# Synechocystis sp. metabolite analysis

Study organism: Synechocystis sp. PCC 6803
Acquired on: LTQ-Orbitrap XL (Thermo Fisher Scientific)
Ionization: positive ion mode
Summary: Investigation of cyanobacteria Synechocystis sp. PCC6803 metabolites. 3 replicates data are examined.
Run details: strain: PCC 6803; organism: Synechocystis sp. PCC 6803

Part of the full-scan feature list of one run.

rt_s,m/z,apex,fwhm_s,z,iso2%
635,810.9546,4.9e4,13,-,-
635,609.2601,4.2e4,70,-,-
635,1123.6231,4.1e4,130,-,-
635,376.0261,3.5e4,36,-,-
635,295.1201,3.3e4,11,-,-
635,564.2511,3.2e4,8,-,-
637,521.2817,2.0e5,23,1,-
637,262.1419,2.0e5,29,-,-
637,688.3022,1.7e5,21,1,-
637,1286.6682,1.6e5,55,1,25
637,261.1357,1.5e5,15,-,-
637,941.4861,1.3e5,15,-,-
637,948.4397,1.3e5,15,-,-
637,261.1299,8.6e4,9,-,-
637,625.2229,8.2e4,17,-,-
637,615.4036,7.7e4,456,-,-
637,1361.8337,7.5e4,11,-,-
637,261.1573,7.4e4,17,-,-
637,818.4123,6.6e4,31,-,-
637,874.4440,6.4e4,158,1,-
637,869.4181,6.1e4,24,-,-
637,845.9335,5.3e4,29,-,-
637,224.1856,5.2e4,26,-,-
637,152.0706,4.6e4,15,-,-
637,879.9506,3.9e4,13,-,-
637,890.9388,3.8e4,25,1,-
637,1218.7505,3.5e4,16,-,-
639,261.1312,6.3e4,27,-,-
639,464.2060,3.7e4,33,-,-
639,463.1932,3.6e4,8,-,-
641,334.1396,2.3e5,16,1,-
641,261.1546,6.1e4,29,-,-
641,1226.3181,3.4e4,67,-,-
645,270.1810,3.2e4,18,-,-
647,415.1975,1.8e5,24,2,-
647,311.1712,9.3e4,16,-,-
647,283.1263,9.0e4,20,-,-
647,1008.4497,7.8e4,20,1,-
647,1030.4314,7.3e4,27,1,-
647,1148.7599,7.1e4,22,1,-
